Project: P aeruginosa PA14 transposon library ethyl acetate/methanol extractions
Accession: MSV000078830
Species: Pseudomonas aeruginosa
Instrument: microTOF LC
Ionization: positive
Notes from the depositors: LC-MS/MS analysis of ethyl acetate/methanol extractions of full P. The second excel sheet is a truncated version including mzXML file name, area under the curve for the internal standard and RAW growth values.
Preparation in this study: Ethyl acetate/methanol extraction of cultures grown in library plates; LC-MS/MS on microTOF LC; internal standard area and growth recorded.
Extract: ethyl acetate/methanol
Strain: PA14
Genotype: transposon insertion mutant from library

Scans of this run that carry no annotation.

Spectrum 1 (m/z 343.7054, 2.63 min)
311.186 254,
229.161 246,
214.130 999,
197.101 377,
186.134 647,
169.109 808,
157.105 243,
155.083 207,
112.088 617,
70.065 385

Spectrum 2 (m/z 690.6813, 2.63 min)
674.351 237,
533.769 301,
428.208 999,
397.163 256,
380.173 465,
331.157 295,
278.150 315,
269.108 251,
229.154 276,
120.080 262

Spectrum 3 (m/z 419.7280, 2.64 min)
399.202 436,
337.220 349,
252.137 909,
245.126 408,
230.113 872,
217.134 819,
213.085 394,
183.153 597,
155.080 999,
70.064 388

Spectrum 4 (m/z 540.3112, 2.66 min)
308.198 203,
294.182 164,
228.133 131,
215.137 999,
211.144 115,
200.138 650,
195.107 123,
183.119 133,
169.128 123,
155.116 265

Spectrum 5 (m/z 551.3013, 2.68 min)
437.735 100,
389.202 87,
327.217 71,
326.207 999,
325.176 76,
230.154 114,
229.152 363,
200.139 550,
183.139 119,
155.113 59

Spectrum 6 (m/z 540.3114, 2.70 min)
409.235 161,
312.192 213,
308.190 224,
294.179 154,
216.143 250,
215.140 899,
201.125 202,
200.139 999,
183.140 154,
155.119 211

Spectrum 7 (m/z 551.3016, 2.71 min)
437.736 89,
327.211 167,
326.205 999,
229.155 671,
228.135 69,
200.138 357,
183.119 65,
155.113 158,
86.095 68,
70.065 63

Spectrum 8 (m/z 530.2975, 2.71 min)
407.502 43,
302.150 72,
230.155 92,
229.154 999,
218.143 49,
217.135 131,
155.077 234,
141.097 43,
127.087 104,
110.071 63

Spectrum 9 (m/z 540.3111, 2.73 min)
409.244 171,
308.195 216,
230.111 152,
215.137 999,
211.142 209,
201.123 221,
200.137 778,
195.111 184,
155.118 265,
86.098 187

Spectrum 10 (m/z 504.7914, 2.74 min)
469.238 329,
468.242 710,
339.202 348,
230.112 999,
226.123 513,
215.135 345,
213.086 641,
197.130 378,
136.075 559,
70.062 332

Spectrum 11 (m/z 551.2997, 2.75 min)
410.208 187,
389.220 142,
326.203 933,
235.143 229,
229.150 999,
201.135 153,
200.138 420,
184.150 166,
183.113 222,
141.107 184

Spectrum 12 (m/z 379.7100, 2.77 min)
245.128 202,
229.115 180,
227.098 254,
217.133 999,
199.107 239,
174.129 155,
169.104 190,
141.097 208,
72.082 297,
70.063 371

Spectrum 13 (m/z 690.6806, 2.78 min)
439.286 279,
428.203 291,
344.178 256,
269.101 185,
251.147 555,
229.153 999,
223.151 244,
217.128 285,
183.148 439,
110.068 228

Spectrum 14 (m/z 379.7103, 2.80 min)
268.163 487,
245.132 396,
229.120 265,
227.103 516,
218.135 291,
217.134 999,
199.109 425,
143.116 255,
120.082 251,
72.082 409

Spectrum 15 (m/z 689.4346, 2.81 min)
439.278 242,
331.141 227,
278.147 177,
251.147 665,
249.092 162,
229.150 999,
223.149 222,
217.082 239,
183.145 486,
155.075 207

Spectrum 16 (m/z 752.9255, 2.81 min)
638.348 274,
489.230 315,
453.246 336,
340.158 465,
263.136 251,
229.156 354,
226.116 325,
217.133 256,
215.138 999,
173.125 260

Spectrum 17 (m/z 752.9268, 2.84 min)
639.344 123,
453.241 393,
409.230 120,
344.178 110,
340.160 311,
229.157 137,
226.115 225,
216.144 123,
215.138 999,
195.113 108

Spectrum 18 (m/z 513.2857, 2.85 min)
472.292 242,
455.265 301,
427.277 317,
358.201 254,
342.174 285,
245.114 999,
217.130 365,
171.147 234,
101.068 254,
84.045 424

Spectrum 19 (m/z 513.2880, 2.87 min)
456.269 245,
455.258 441,
427.272 339,
342.182 612,
245.116 999,
217.128 236,
181.098 236,
171.151 580,
120.085 239,
98.060 202

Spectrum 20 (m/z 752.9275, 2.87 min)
653.358 176,
453.254 148,
408.210 123,
340.161 234,
312.185 146,
308.193 143,
298.172 197,
226.117 206,
216.139 287,
215.137 999

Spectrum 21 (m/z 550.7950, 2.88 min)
365.214 225,
337.223 367,
263.136 143,
245.128 276,
235.141 213,
230.113 999,
217.128 235,
213.087 171,
136.075 246,
70.065 175

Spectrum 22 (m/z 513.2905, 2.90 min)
472.290 143,
456.268 120,
455.265 373,
427.267 220,
342.178 434,
245.117 999,
217.133 343,
195.112 167,
171.148 387,
120.080 277

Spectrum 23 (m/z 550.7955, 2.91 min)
365.220 230,
337.225 488,
240.171 146,
235.146 155,
230.112 999,
217.132 374,
213.087 165,
183.149 164,
155.081 203,
136.075 216

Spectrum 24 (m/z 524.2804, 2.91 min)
508.240 378,
480.253 322,
425.213 531,
379.186 238,
376.684 999,
352.201 167,
282.137 167,
245.113 319,
229.152 387,
171.149 783

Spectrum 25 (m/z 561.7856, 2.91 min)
527.296 250,
245.136 206,
235.145 613,
230.112 636,
218.130 239,
217.133 999,
213.089 202,
183.149 264,
136.074 521,
70.069 298

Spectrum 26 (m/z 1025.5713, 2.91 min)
828.428 281,
827.428 811,
781.463 419,
584.327 291,
583.321 999,
486.275 399,
472.280 273,
455.262 694,
342.180 490,
245.121 250

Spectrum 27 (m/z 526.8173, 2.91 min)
508.233 312,
480.263 268,
425.212 287,
377.182 583,
376.681 473,
229.153 646,
217.140 255,
199.141 372,
171.148 999,
70.064 240

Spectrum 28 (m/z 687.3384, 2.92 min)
541.232 107,
534.219 180,
440.239 105,
332.153 178,
309.140 131,
230.157 147,
229.154 999,
217.078 238,
212.098 171,
167.079 205

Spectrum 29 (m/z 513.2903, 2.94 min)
456.262 140,
455.265 377,
427.264 232,
358.210 203,
342.182 230,
245.114 999,
217.132 261,
171.147 242,
120.079 327,
70.066 205

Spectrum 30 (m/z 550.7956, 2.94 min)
365.213 150,
337.221 286,
252.136 192,
245.127 191,
235.147 147,
231.116 162,
230.113 999,
183.149 205,
155.082 214,
136.073 202

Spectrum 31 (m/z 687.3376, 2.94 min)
534.215 207,
440.250 166,
309.146 164,
288.120 102,
230.158 154,
229.153 999,
217.081 379,
212.101 246,
185.091 112,
167.079 180

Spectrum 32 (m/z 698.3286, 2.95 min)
484.214 175,
462.233 190,
347.165 177,
229.151 999,
218.083 131,
217.081 988,
212.105 173,
189.082 237,
171.074 355,
70.064 131

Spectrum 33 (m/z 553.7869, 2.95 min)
337.222 344,
252.133 202,
245.121 221,
230.113 999,
229.151 341,
217.132 266,
213.085 203,
183.148 284,
155.084 246,
136.076 228

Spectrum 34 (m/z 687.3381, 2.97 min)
534.213 258,
440.259 246,
314.142 184,
230.154 234,
229.157 999,
217.082 141,
212.100 253,
195.072 129,
185.085 124,
167.085 167

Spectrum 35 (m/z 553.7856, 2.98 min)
337.220 393,
263.141 343,
252.134 297,
245.120 397,
230.112 928,
229.155 999,
217.130 418,
211.143 778,
183.148 619,
155.084 443

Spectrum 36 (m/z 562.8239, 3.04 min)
455.262 979,
358.206 596,
344.181 708,
342.180 892,
245.127 757,
227.101 826,
217.131 999,
199.111 601,
171.148 941,
120.080 630

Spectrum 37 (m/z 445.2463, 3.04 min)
286.175 215,
235.148 215,
230.154 105,
229.154 999,
217.132 483,
155.078 109,
137.076 113,
136.075 601,
127.087 183,
120.084 133

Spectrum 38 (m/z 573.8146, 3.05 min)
508.247 154,
475.243 148,
474.745 387,
426.714 255,
426.217 999,
366.162 151,
245.127 223,
217.135 364,
199.141 335,
171.149 548

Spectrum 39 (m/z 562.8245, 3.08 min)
455.265 723,
344.181 979,
342.180 837,
245.127 999,
227.102 711,
217.132 779,
199.115 728,
195.111 574,
171.150 762,
120.081 578

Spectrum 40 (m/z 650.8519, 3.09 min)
366.225 153,
365.221 302,
338.218 120,
337.223 248,
300.189 283,
230.112 999,
213.082 198,
201.123 354,
183.146 313,
173.123 286

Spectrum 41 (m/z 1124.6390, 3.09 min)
926.514 533,
782.471 316,
781.461 415,
584.325 330,
583.319 999,
555.330 224,
472.283 290,
456.268 400,
455.255 290,
342.182 264

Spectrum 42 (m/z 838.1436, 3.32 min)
635.353 119,
583.323 196,
455.258 119,
453.241 98,
358.216 89,
342.182 276,
340.168 122,
245.113 999,
226.117 98,
195.118 91

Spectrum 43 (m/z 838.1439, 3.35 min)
638.350 185,
583.318 121,
455.272 172,
427.266 119,
425.245 111,
342.179 186,
340.158 145,
296.197 124,
246.119 138,
245.114 999

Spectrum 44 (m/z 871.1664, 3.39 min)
638.342 176,
583.320 246,
453.242 252,
345.187 187,
344.182 999,
342.184 209,
340.164 233,
229.120 178,
227.107 393,
199.104 181

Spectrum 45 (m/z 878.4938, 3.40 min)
453.241 189,
344.180 999,
340.164 389,
245.124 255,
227.099 189,
226.118 361,
202.115 197,
201.129 297,
199.113 183,
198.121 219

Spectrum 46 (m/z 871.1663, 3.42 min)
653.357 161,
583.323 208,
453.242 185,
345.188 162,
344.183 999,
342.177 204,
340.155 265,
296.194 165,
227.098 319,
199.107 191

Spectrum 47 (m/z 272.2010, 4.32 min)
272.200 999,
270.182 335,
188.803 71,
186.084 140,
185.083 185,
184.074 201,
173.078 67,
172.076 169,
167.072 65,
159.073 313

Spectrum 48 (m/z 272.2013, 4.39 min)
272.199 999,
270.182 290,
198.090 62,
186.094 55,
184.074 298,
173.077 87,
172.072 237,
168.079 76,
160.074 59,
159.067 393

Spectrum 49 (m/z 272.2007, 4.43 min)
272.200 999,
270.180 173,
199.099 65,
186.082 58,
185.087 62,
184.074 156,
173.079 72,
172.077 329,
159.068 340,
130.048 64

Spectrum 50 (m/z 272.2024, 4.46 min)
272.203 999,
270.186 236,
186.087 153,
185.077 187,
184.073 258,
181.046 64,
176.063 82,
172.074 354,
160.071 112,
159.068 365

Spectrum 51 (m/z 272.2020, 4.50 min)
272.200 999,
270.184 286,
186.091 79,
185.082 146,
184.074 205,
173.075 64,
172.073 306,
168.077 63,
160.072 113,
159.067 341

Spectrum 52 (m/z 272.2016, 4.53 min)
272.201 999,
270.314 34,
270.185 207,
207.947 29,
198.099 31,
184.074 143,
172.075 137,
160.075 107,
159.068 284,
158.062 28

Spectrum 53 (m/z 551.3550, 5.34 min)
551.353 999,
407.257 80,
380.194 70,
379.171 141,
376.005 75,
357.188 73,
221.099 88,
199.092 80,
195.023 88,
130.056 73

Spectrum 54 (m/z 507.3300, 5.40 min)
507.329 999,
459.310 107,
448.392 100,
422.079 107,
409.085 100,
292.225 107,
276.109 96,
274.122 118,
155.141 114,
153.126 181

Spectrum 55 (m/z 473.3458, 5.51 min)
473.346 999,
469.447 104,
393.028 82,
319.143 70,
312.296 72,
287.148 97,
253.148 70,
167.056 82,
152.068 89,
151.001 75

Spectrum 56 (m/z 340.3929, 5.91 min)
340.392 999,
299.218 78,
275.125 51,
251.043 89,
246.118 105,
241.094 57,
189.066 51,
107.082 62,
93.069 81,
83.084 78

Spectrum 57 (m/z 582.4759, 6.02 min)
577.588 57,
529.212 53,
505.237 53,
394.355 117,
369.351 108,
368.350 999,
311.291 188,
249.167 71,
123.114 57,
102.090 158

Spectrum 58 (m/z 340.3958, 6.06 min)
338.289 513,
337.142 783,
320.396 783,
311.165 540,
299.052 999,
293.162 702,
240.223 783,
199.063 540,
197.125 648

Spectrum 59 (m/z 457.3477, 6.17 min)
457.349 999,
455.439 59,
422.184 70,
395.179 52,
225.213 75,
218.115 54,
186.089 72

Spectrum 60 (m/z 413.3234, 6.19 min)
413.322 999,
410.478 62,
396.415 82,
351.141 60,
321.184 77,
317.206 87,
302.147 50,
277.891 67,
203.031 65,
200.866 55
